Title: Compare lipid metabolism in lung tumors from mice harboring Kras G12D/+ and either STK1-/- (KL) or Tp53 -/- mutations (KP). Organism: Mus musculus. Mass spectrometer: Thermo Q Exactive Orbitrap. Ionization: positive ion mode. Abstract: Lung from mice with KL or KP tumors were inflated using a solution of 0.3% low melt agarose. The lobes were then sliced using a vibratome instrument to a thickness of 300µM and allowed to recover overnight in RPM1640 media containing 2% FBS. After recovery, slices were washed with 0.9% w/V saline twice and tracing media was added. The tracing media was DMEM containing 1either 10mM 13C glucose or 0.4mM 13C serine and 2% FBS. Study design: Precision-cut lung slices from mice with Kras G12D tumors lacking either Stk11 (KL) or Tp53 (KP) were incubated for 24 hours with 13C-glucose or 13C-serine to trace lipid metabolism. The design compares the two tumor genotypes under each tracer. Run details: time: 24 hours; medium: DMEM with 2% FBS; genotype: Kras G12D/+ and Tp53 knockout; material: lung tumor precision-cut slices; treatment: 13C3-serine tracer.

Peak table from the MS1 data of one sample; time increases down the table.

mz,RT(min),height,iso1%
1530.049,11.98,2.0e6,124
1486.082,11.98,1.6e6,92
1598.116,11.98,1.2e6,-
822.745,11.98,1.2e6,-
788.543,11.98,1.2e6,77
606.553,11.98,1.0e6,-
1438.120,11.98,9.1e5,137
1559.178,11.98,8.3e5,107
768.590,11.99,4.4e6,50
1554.146,11.99,3.1e6,102
1574.110,11.99,2.7e6,119
730.538,11.99,1.9e6,-
750.596,11.99,1.9e6,-
730.574,11.99,1.4e6,63
1432.073,11.99,1.2e6,-
1188.753,11.99,1.0e6,-
762.527,11.99,8.4e5,-
812.520,11.99,7.6e5,-
1514.058,11.99,6.5e5,-
844.588,11.99,6.4e5,-
702.543,11.99,6.2e5,-
1550.110,12.00,6.3e6,77
921.773,12.00,3.8e6,-
1483.052,12.00,3.7e6,-
712.527,12.00,1.4e6,48
1573.102,12.00,1.1e6,-
1204.776,12.00,1.1e6,-
775.715,12.00,9.0e5,-
863.789,12.00,8.9e5,-
858.600,12.01,7.1e6,-
1474.122,12.01,6.5e6,89
1526.104,12.01,4.5e6,71
522.597,12.01,3.5e6,38
1532.064,12.01,3.4e6,90
950.816,12.01,1.3e6,80
650.511,12.01,1.3e6,-
1490.055,12.01,1.2e6,57
894.754,12.01,1.2e6,-
816.573,12.01,1.1e6,-
837.546,12.01,1.0e6,40
1408.111,12.01,9.4e5,-
979.851,12.01,6.7e5,-
1530.145,12.02,5.5e6,85
928.832,12.02,4.0e6,-
1508.062,12.02,3.9e6,65
749.577,12.02,3.4e6,-
816.494,12.02,2.3e6,39
1456.075,12.02,1.3e6,-
995.789,12.02,1.3e6,-
974.816,12.02,1.3e6,-
1433.077,12.02,1.2e6,-
814.557,12.02,1.1e6,-
868.641,12.02,9.4e5,-
1187.749,12.02,8.9e5,-
920.769,12.03,4.9e6,-
846.754,12.03,4.7e6,60
704.522,12.03,4.3e6,45
889.020,12.03,3.8e6,103
750.544,12.03,3.2e6,-
812.542,12.03,3.0e6,-
836.606,12.03,2.8e6,-
1484.058,12.03,2.5e6,56
1498.125,12.03,2.3e6,100
859.652,12.03,2.3e6,72
1462.122,12.03,2.3e6,115
625.518,12.03,2.2e6,-
1512.097,12.03,1.9e6,79
544.457,12.03,1.6e6,-
1571.171,12.03,1.6e6,-
896.769,12.03,1.5e6,-
804.573,12.03,1.5e6,43
914.816,12.03,1.3e6,66
970.785,12.03,1.1e6,-
886.821,12.03,1.0e6,-
603.534,12.03,8.3e5,-
1423.094,12.03,8.1e5,-
910.821,12.03,7.5e5,-
821.741,12.04,4.1e6,-
859.603,12.04,4.1e6,38
906.790,12.04,3.2e6,72
719.605,12.04,3.0e6,48
1265.845,12.04,2.3e6,80
601.519,12.04,2.3e6,40
788.519,12.04,2.3e6,52
774.543,12.04,2.1e6,47
778.537,12.04,1.5e6,-
1440.041,12.04,1.5e6,72
626.522,12.04,1.5e6,-
780.590,12.04,1.4e6,-
860.313,12.04,1.1e6,138
862.784,12.04,1.1e6,-
861.809,12.04,9.7e5,57
752.727,12.04,9.1e5,-
1291.861,12.04,8.8e5,-
696.494,12.04,7.8e5,-
512.197,12.04,5.1e6,24
815.991,12.04,3.0e6,64
1777.035,12.04,2.2e6,98
1194.817,12.04,2.0e6,-
738.540,12.04,1.9e6,-
1630.976,12.04,1.7e6,80
902.028,12.04,1.6e6,122
994.784,12.04,1.5e6,-
1522.121,12.04,1.4e6,68
816.553,12.04,1.4e6,-
586.522,12.04,1.2e6,-
836.543,12.04,1.2e6,-
1416.040,12.04,1.2e6,75
818.605,12.04,1.0e6,-
828.999,12.04,1.0e6,-
815.555,12.04,9.9e5,-
975.820,12.04,8.9e5,-
657.235,12.05,2.3e6,46
1432.112,12.05,2.0e6,123
1548.141,12.05,1.7e6,118
974.750,12.05,1.5e6,80
1599.153,12.05,9.9e5,-
1486.164,12.05,8.4e5,-
1335.851,12.05,7.7e5,-
1574.153,12.06,4.5e6,94
1570.167,12.06,4.2e6,-
1509.145,12.06,2.1e6,-
774.591,12.06,1.3e6,-
533.493,12.06,1.1e6,-
755.540,12.06,1.0e6,-
820.584,12.07,6.8e6,51
1461.104,12.07,9.2e5,-
1408.074,12.08,6.2e6,98
1480.130,12.08,5.0e6,94
1426.118,12.08,1.5e6,87
1533.108,12.08,1.3e6,-
1465.169,12.09,5.5e6,97
1440.099,12.09,2.7e6,70
1450.082,12.11,1.8e6,-
1439.124,12.14,2.3e6,-
1506.145,12.15,4.3e6,78
1426.085,12.15,3.6e6,73
676.528,12.15,2.6e6,57
1496.048,12.16,3.5e6,74
1514.095,12.16,2.1e6,-
607.508,12.16,1.2e6,-
1438.120,12.17,2.7e6,-
1533.148,12.17,2.2e6,-
1442.102,12.17,8.8e5,-
1508.148,12.18,3.0e6,-
1559.162,12.18,1.1e6,-
794.625,12.18,2.5e6,-
1440.041,12.18,1.2e6,-
551.503,12.18,1.2e6,-
770.509,12.18,1.1e6,-
1490.095,12.19,4.6e6,99
766.678,12.19,3.7e6,67
1550.151,12.19,2.2e6,96
1534.158,12.19,2.0e6,94
1440.135,12.19,1.8e6,-
583.508,12.20,5.9e6,41
754.537,12.20,5.3e6,43
1416.043,12.20,2.1e6,97
1516.109,12.20,2.0e6,-
1434.089,12.21,5.9e6,94
816.589,12.21,5.0e6,48
746.509,12.21,4.0e6,45
730.538,12.21,3.3e6,49
1498.060,12.21,2.5e6,84
1511.160,12.21,1.5e6,136
1456.072,12.21,1.2e6,-
1506.089,12.21,1.1e6,100
1560.174,12.21,9.3e5,106
1492.111,12.22,5.4e6,92
553.568,12.22,3.9e6,39
836.606,12.22,2.0e6,-
609.523,12.22,1.3e6,-
1489.109,12.22,1.1e6,-
571.578,12.23,2.8e6,-
822.600,12.23,1.9e6,-
1400.048,12.23,1.2e6,-
1508.104,12.24,5.9e6,96
1466.153,12.24,1.3e6,-
1534.119,12.25,3.0e6,98
559.508,12.25,1.3e6,-
572.582,12.25,1.2e6,-
1552.168,12.26,6.7e6,85
1418.058,12.26,2.0e6,-
577.493,12.26,8.0e5,-
1427.064,12.27,3.7e6,52
1466.057,12.27,1.5e6,-
765.599,12.27,7.9e5,-
1442.058,12.28,7.2e6,79
1492.129,12.28,3.2e6,-
1447.082,12.28,1.5e6,-
546.524,12.28,1.3e6,-
1463.120,12.29,4.1e6,53
585.524,12.29,3.7e6,53
780.553,12.29,1.4e6,-
798.541,12.29,1.3e6,-
577.505,12.29,1.0e6,-
693.562,12.29,7.4e5,-
564.534,12.29,7.1e5,-
1476.073,12.30,5.9e6,63
1536.134,12.30,3.2e6,73
1578.184,12.30,2.3e6,105
1500.077,12.30,1.7e6,129
1467.061,12.30,1.6e6,-
1419.061,12.30,1.6e6,106
1436.106,12.30,1.4e6,-
704.577,12.30,1.1e6,-
557.497,12.30,7.5e5,-
577.519,12.31,6.6e6,37
1508.163,12.31,4.7e6,96
1452.102,12.31,3.0e6,89
772.524,12.31,1.6e6,74
561.524,12.31,8.3e5,-
1468.073,12.31,4.5e6,85
1436.066,12.31,2.7e6,104
521.456,12.31,2.3e6,51
924.801,12.31,1.1e6,-
730.574,12.32,4.0e6,49
688.527,12.32,3.2e6,37
556.493,12.32,1.5e6,-
870.658,12.32,1.4e6,-
994.786,12.32,9.8e5,-
781.556,12.32,9.3e5,-
1499.124,12.32,8.8e5,-
1513.137,12.33,4.5e6,-
791.561,12.33,3.2e6,-
1482.145,12.33,2.5e6,83
947.779,12.33,1.8e6,-
906.790,12.33,1.5e6,-
1563.206,12.33,1.3e6,100
788.542,12.33,1.1e6,65
716.625,12.34,3.0e6,-
703.574,12.34,2.5e6,-
1529.127,12.34,2.1e6,-
1628.199,12.34,1.6e6,82
862.785,12.34,1.6e6,70
818.569,12.34,7.6e5,-
1568.162,12.35,6.0e6,79
732.590,12.35,5.1e6,-
1586.150,12.35,1.4e6,-
1474.116,12.35,1.2e6,-
844.605,12.35,1.1e6,-
840.574,12.35,8.9e5,-
680.525,12.35,6.8e5,-
745.620,12.36,4.9e6,67
861.668,12.36,3.1e6,85
1516.073,12.36,2.4e6,81
820.738,12.36,2.1e6,82
804.591,12.36,2.1e6,59
802.625,12.36,1.6e6,-
631.512,12.36,1.6e6,-
1505.130,12.36,1.4e6,96
1558.120,12.36,1.4e6,114
1668.194,12.36,1.3e6,94
778.564,12.36,1.2e6,-
1537.190,12.36,1.1e6,71
708.544,12.36,9.2e5,-
611.539,12.36,9.0e5,-
1593.165,12.36,7.5e5,-
772.695,12.36,7.1e5,-
798.600,12.37,4.4e6,55
1518.086,12.37,4.1e6,-
1552.128,12.37,3.7e6,107
800.558,12.37,2.4e6,38
1604.200,12.37,2.2e6,61
1542.088,12.37,1.7e6,105
910.631,12.37,1.6e6,-
788.675,12.37,1.5e6,-
1590.228,12.37,1.2e6,-
828.610,12.37,9.8e5,-
934.822,12.37,8.3e5,-
970.785,12.37,8.2e5,-
651.534,12.38,2.8e6,37
1526.112,12.38,2.7e6,103
733.594,12.38,2.4e6,-
856.581,12.38,1.4e6,-
817.610,12.38,7.2e5,-
630.508,12.38,2.6e6,-
1584.097,12.38,2.6e6,97
1626.145,12.38,1.5e6,135
782.603,12.38,1.4e6,-
1510.080,12.38,1.0e6,122
691.546,12.38,1.0e6,-
1613.223,12.38,9.3e5,-
827.654,12.38,8.8e5,-
1489.095,12.38,8.2e5,-
852.742,12.38,7.0e5,-
1589.221,12.38,6.3e5,-
1644.194,12.39,4.7e6,97
1580.198,12.39,2.7e6,91
1538.148,12.39,2.3e6,63
1504.126,12.39,2.3e6,-
1562.149,12.39,2.1e6,67
824.768,12.39,1.3e6,-
798.638,12.39,1.2e6,-
682.597,12.39,1.1e6,-
979.850,12.39,1.1e6,-
776.616,12.39,9.0e5,-
534.524,12.39,8.6e5,-
837.547,12.39,7.4e5,-
1519.091,12.40,3.0e6,54
704.558,12.40,1.8e6,-
1311.851,12.40,1.3e6,77
1339.873,12.40,1.2e6,-
1602.144,12.41,5.1e6,119
832.582,12.41,3.8e6,55
1558.173,12.41,3.3e6,93
1514.144,12.41,2.0e6,-
780.589,12.42,5.3e6,57
1560.096,12.42,4.6e6,105
1494.087,12.42,3.8e6,88
1444.110,12.42,2.6e6,55
860.615,12.42,2.6e6,57
1492.074,12.42,1.9e6,127
1534.177,12.43,3.6e6,100
790.612,12.43,3.3e6,-
1502.113,12.43,2.7e6,113
1488.172,12.43,1.8e6,66
1443.098,12.43,1.3e6,-
603.521,12.43,7.2e5,-
1466.151,12.44,5.6e6,81
790.536,12.44,3.4e6,51
1477.139,12.44,1.2e6,-
627.511,12.44,8.6e5,-
627.534,12.45,6.0e6,52
806.605,12.45,1.5e6,-
606.509,12.45,1.3e6,43
1524.135,12.45,9.1e5,-
1442.095,12.45,1.7e6,-
1595.244,12.45,8.5e5,-
903.037,12.46,1.4e6,-
1456.111,12.46,1.1e6,73
1482.089,12.46,9.0e5,-
603.534,12.47,4.8e6,48
1531.147,12.47,4.0e6,68
1337.867,12.47,3.0e6,81
1444.071,12.47,2.3e6,115
1527.221,12.47,1.3e6,-
819.571,12.47,1.2e6,-
1450.120,12.47,1.1e6,-
629.541,12.47,9.6e5,-
1490.103,12.48,1.4e6,-
603.513,12.48,1.1e6,-
1525.138,12.48,8.9e5,-
1489.138,12.49,5.4e6,59
1530.141,12.49,2.6e6,-
756.589,12.49,1.5e6,57
535.508,12.49,1.1e6,-
830.008,12.49,1.0e6,91
1485.107,12.49,6.3e5,-
582.509,12.50,6.0e6,40
714.544,12.50,2.2e6,54
886.631,12.50,2.1e6,89
1394.094,12.50,2.0e6,120
1420.073,12.50,1.9e6,71
512.197,12.50,1.5e6,-
818.569,12.50,1.4e6,-
1483.093,12.50,7.4e5,-
1531.187,12.51,7.4e6,-
1489.099,12.51,1.7e6,-
731.691,12.51,1.1e6,-
1561.199,12.51,7.5e5,-
1468.119,12.51,6.6e5,-
782.605,12.52,4.0e6,39
547.472,12.52,3.8e6,34
1498.203,12.52,1.5e6,-
1605.164,12.52,1.0e6,-
840.574,12.52,9.1e5,-
772.640,12.52,9.1e5,-
840.647,12.52,8.6e5,-
730.565,12.52,1.1e6,-
698.509,12.52,7.5e5,-
829.678,12.53,6.3e6,59
1532.195,12.53,4.5e6,60
656.524,12.53,4.2e6,-
743.576,12.53,3.6e6,-
1554.186,12.53,2.4e6,127
812.543,12.53,1.7e6,-
903.539,12.53,1.0e6,78
692.559,12.53,7.3e5,-
678.544,12.54,7.1e6,41
1480.163,12.54,4.7e6,78
1499.212,12.54,3.3e6,65
778.625,12.54,2.8e6,-
537.535,12.54,2.7e6,43
1497.198,12.54,2.1e6,-
1493.172,12.54,1.8e6,98
771.636,12.54,1.7e6,-
1492.167,12.54,1.2e6,-
818.589,12.54,1.1e6,-
1564.122,12.54,8.4e5,-
653.550,12.55,1.0e6,-
742.573,12.56,6.4e6,-
764.676,12.56,4.5e6,50
1462.160,12.56,3.4e6,71
764.559,12.56,3.1e6,54
826.676,12.56,2.4e6,-
657.528,12.56,1.7e6,-
758.605,12.56,1.6e6,66
970.718,12.56,1.5e6,50
844.605,12.56,1.5e6,-
